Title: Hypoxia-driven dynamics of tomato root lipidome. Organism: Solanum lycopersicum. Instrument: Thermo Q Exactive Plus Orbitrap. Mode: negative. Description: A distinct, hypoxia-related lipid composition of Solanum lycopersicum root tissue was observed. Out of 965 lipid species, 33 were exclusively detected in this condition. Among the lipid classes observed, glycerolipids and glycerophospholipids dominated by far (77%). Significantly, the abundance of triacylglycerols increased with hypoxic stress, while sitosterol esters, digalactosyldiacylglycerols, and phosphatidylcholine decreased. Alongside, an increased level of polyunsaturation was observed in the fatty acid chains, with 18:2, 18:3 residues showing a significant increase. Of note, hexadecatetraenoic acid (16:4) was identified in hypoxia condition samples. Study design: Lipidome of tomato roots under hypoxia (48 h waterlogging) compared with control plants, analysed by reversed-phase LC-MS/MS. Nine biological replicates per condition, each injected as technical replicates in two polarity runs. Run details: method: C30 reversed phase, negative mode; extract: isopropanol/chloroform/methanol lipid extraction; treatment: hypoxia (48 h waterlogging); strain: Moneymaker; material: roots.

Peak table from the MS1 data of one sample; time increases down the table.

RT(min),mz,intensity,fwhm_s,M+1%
14.38,111.0074,5.2e4,29,-
14.41,145.0495,3.1e5,55,-
14.45,127.0388,8.8e4,49,-
14.45,676.4931,5.9e4,15,42
14.49,722.5066,4.1e5,15,-
14.51,216.8534,2.7e5,5,-
14.51,136.8905,7.9e4,12,-
14.51,217.8536,7.2e4,5,-
14.54,116.9197,4.8e5,4,-
14.56,781.5731,1.2e5,9,48
14.56,224.8799,1.1e5,24,-
14.56,862.4393,9.7e4,15,-
14.56,845.5464,5.7e4,8,31
14.57,863.4379,1.6e5,16,63
14.57,854.5924,1.6e5,11,51
14.58,814.4341,2.0e5,9,61
14.58,782.4965,5.2e4,15,-
14.60,134.8935,2.3e5,21,-
14.62,239.0596,1.1e5,9,-
14.64,747.5188,5.1e5,13,45
14.64,165.0399,1.8e5,7,-
14.64,313.0787,1.1e5,7,23
14.65,223.0281,5.3e4,7,-
14.67,112.9808,1.3e5,4,-
14.67,778.5605,7.5e4,9,42
14.75,773.5345,2.8e5,14,47
14.75,103.0387,1.5e5,48,-
14.75,217.8535,8.1e4,4,-
14.77,702.5084,1.1e5,15,47
14.77,965.5064,5.9e4,14,66
14.78,116.9198,3.7e5,3,-
14.81,861.5503,5.2e5,12,47
14.81,248.9605,5.6e4,22,-
14.81,777.5889,5.0e4,32,48
14.82,800.5454,4.1e5,14,57
14.82,112.9977,6.5e4,10,-
14.89,112.9459,1.5e5,15,-
14.89,113.0241,1.2e5,16,-
14.92,566.4794,8.6e4,13,46
14.92,812.5452,6.4e4,23,36
14.92,115.9150,5.0e4,16,-
14.95,849.5503,4.0e5,10,54
14.95,138.0185,2.2e5,34,-
14.95,987.6268,2.0e5,10,51
14.97,112.9804,1.6e5,22,-
14.97,158.9676,8.0e4,16,-
14.97,805.5802,5.0e4,10,-
15.02,708.5460,2.0e5,11,-
15.05,113.0229,2.3e5,24,-
15.05,443.3533,7.6e4,9,-
15.07,685.4818,3.0e5,26,45
15.07,837.5737,1.3e5,11,49
15.07,115.9151,9.7e4,19,-
15.07,111.0074,5.1e4,44,-
15.13,766.5398,4.5e5,11,49
15.13,112.9447,1.8e5,17,-
15.13,799.5583,1.2e5,10,-
15.13,407.1689,8.7e4,22,-
15.13,158.9812,8.0e4,22,-
15.13,158.8921,5.9e4,6,-
15.15,226.9782,2.8e5,13,-
15.15,112.9805,2.1e5,19,-
15.15,112.9805,2.0e5,25,-
15.15,551.1991,1.8e5,15,30
15.15,332.8267,8.1e4,14,-
15.15,261.9142,7.4e4,21,-
15.15,116.9314,6.0e4,11,-
15.15,144.9283,5.8e4,29,-
15.18,118.9229,4.9e5,19,-
15.18,117.9178,4.5e5,38,-
15.18,200.8583,4.0e5,13,-
15.18,134.8935,3.6e5,35,-
15.18,118.9256,2.6e5,40,-
15.18,130.9278,2.3e5,35,-
15.18,160.9174,1.8e5,21,-
15.18,259.9008,1.8e5,10,-
15.18,199.8505,1.5e5,16,-
15.18,118.9352,1.5e5,18,-
15.18,213.9103,1.4e5,37,-
15.18,136.8905,1.4e5,35,-
15.18,303.8986,1.1e5,16,-
15.18,228.9939,1.1e5,275,-
15.18,146.9266,1.0e5,40,-
15.18,217.8535,9.7e4,19,-
15.18,158.9677,9.4e4,25,-
15.18,256.9064,9.4e4,13,-
15.18,128.9273,9.4e4,33,-
15.18,336.8558,8.4e4,16,-
15.18,115.8784,8.4e4,23,-
15.18,629.1272,8.1e4,8,45
15.18,210.9160,8.0e4,21,-
15.18,115.9594,7.9e4,25,-
15.18,583.1366,7.7e4,18,-
15.18,975.6268,7.3e4,11,58
15.18,159.0387,7.2e4,25,-
15.18,201.8585,7.2e4,19,-
15.18,158.9689,6.9e4,23,-
15.18,144.9587,6.8e4,38,-
15.18,158.9090,6.7e4,39,-
15.18,144.9164,6.4e4,13,-
15.18,334.8552,6.0e4,21,-
15.18,330.8571,5.7e4,11,-
15.18,135.8936,5.1e4,32,-
15.18,119.9332,5.0e4,10,-
15.18,274.8960,5.0e4,8,-
15.21,160.9729,3.8e5,43,-
15.21,115.9153,8.1e4,37,-
15.21,160.9345,7.6e4,21,-
15.21,115.9405,5.2e4,22,-
15.24,643.1789,1.9e5,32,60
15.24,158.8922,6.6e4,39,-
15.24,547.3618,4.9e4,13,-
15.26,112.9977,8.8e4,33,-
15.29,519.4056,6.1e4,10,31
15.32,812.5810,9.6e4,13,53
15.32,612.5216,6.3e4,10,-
15.34,877.4534,1.2e5,13,60
15.34,876.4550,6.2e4,13,-
15.37,773.5343,1.8e5,14,47
15.37,157.9000,7.0e4,37,-
15.40,567.3823,3.0e5,11,42
15.40,778.5609,1.7e5,14,42
15.40,770.5346,8.4e4,11,49
15.40,158.9815,6.8e4,29,-
15.45,954.6599,2.7e5,10,68
15.45,766.5397,1.0e5,11,47
15.45,736.4925,7.2e4,10,37
15.45,709.5525,5.4e4,11,-
15.45,212.8491,5.0e4,24,-
15.48,761.5344,3.2e5,13,57
15.48,112.9458,1.7e5,57,-
15.48,582.5109,7.9e4,11,35
15.48,330.8571,6.3e4,10,-
15.48,333.8561,5.9e4,11,-
15.48,937.6111,5.7e4,11,75
15.50,112.9803,1.8e5,32,-
15.53,754.5397,5.3e5,11,44
15.53,113.0229,2.7e5,6,-
15.56,411.3847,3.9e5,13,28
15.58,431.3532,2.3e5,11,30
15.58,523.3562,1.0e5,13,38
15.58,112.9977,8.3e4,26,-
15.61,842.5921,2.6e5,11,42
15.67,601.3437,3.7e5,13,38
15.67,787.5514,6.2e4,15,-
15.67,953.5065,5.3e4,13,72
15.69,146.9226,3.2e5,52,-
15.69,788.5463,1.2e5,15,49
15.69,715.3370,8.0e4,11,41
15.69,863.5662,6.4e4,13,52
15.72,963.6268,4.2e5,11,52
15.75,825.5743,4.0e5,11,54
15.75,701.4613,7.3e4,10,63
15.75,158.9808,5.7e4,16,-
15.77,112.9806,1.9e5,29,-
15.80,533.2943,7.4e4,18,-
15.83,593.3519,4.1e5,19,46
15.83,112.9808,1.8e5,10,-
15.83,433.3999,9.2e4,13,-
15.83,607.4579,5.0e4,11,-
15.85,113.0231,2.5e5,19,-
15.85,479.3743,1.8e5,11,36
15.85,389.3778,8.6e4,13,31
15.85,800.5452,5.6e4,19,64
15.85,433.6598,5.5e4,15,-
15.88,391.3565,5.3e4,11,-
15.91,989.6423,2.3e5,11,55
15.91,894.6080,5.4e4,13,-
15.94,812.5456,5.1e5,13,41
15.94,216.8534,3.5e5,26,-
15.94,217.8535,7.9e4,26,-
15.94,673.4809,5.7e4,24,-
15.94,579.2988,5.1e4,18,-
15.96,690.5085,2.6e5,10,42
15.96,101.9400,9.8e4,32,-
15.96,158.8920,7.5e4,8,-
15.96,203.8832,6.8e4,32,-
15.99,749.5346,2.2e5,10,42
15.99,128.9274,1.0e5,18,-
15.99,228.9055,8.4e4,32,-
15.99,115.9594,8.0e4,26,-
15.99,158.9810,7.3e4,16,-
15.99,333.8563,6.1e4,15,-
15.99,629.1272,5.0e4,18,-
15.99,299.9193,4.9e4,49,-
16.02,142.9279,4.8e5,21,-
16.02,200.8583,4.6e5,15,-
16.02,114.9328,4.5e5,32,-
16.02,101.9324,4.5e5,21,6
16.02,134.8935,4.4e5,15,-
16.02,145.9302,3.1e5,31,-
16.02,130.9278,2.8e5,19,-
16.02,112.9801,2.2e5,15,-
16.02,131.9145,1.9e5,31,10
16.02,112.9450,1.8e5,21,-
16.02,259.9008,1.7e5,13,-
16.02,134.9207,1.7e5,18,-
16.02,213.9103,1.7e5,16,-
16.02,136.8905,1.4e5,13,-
16.02,118.9352,1.3e5,23,-
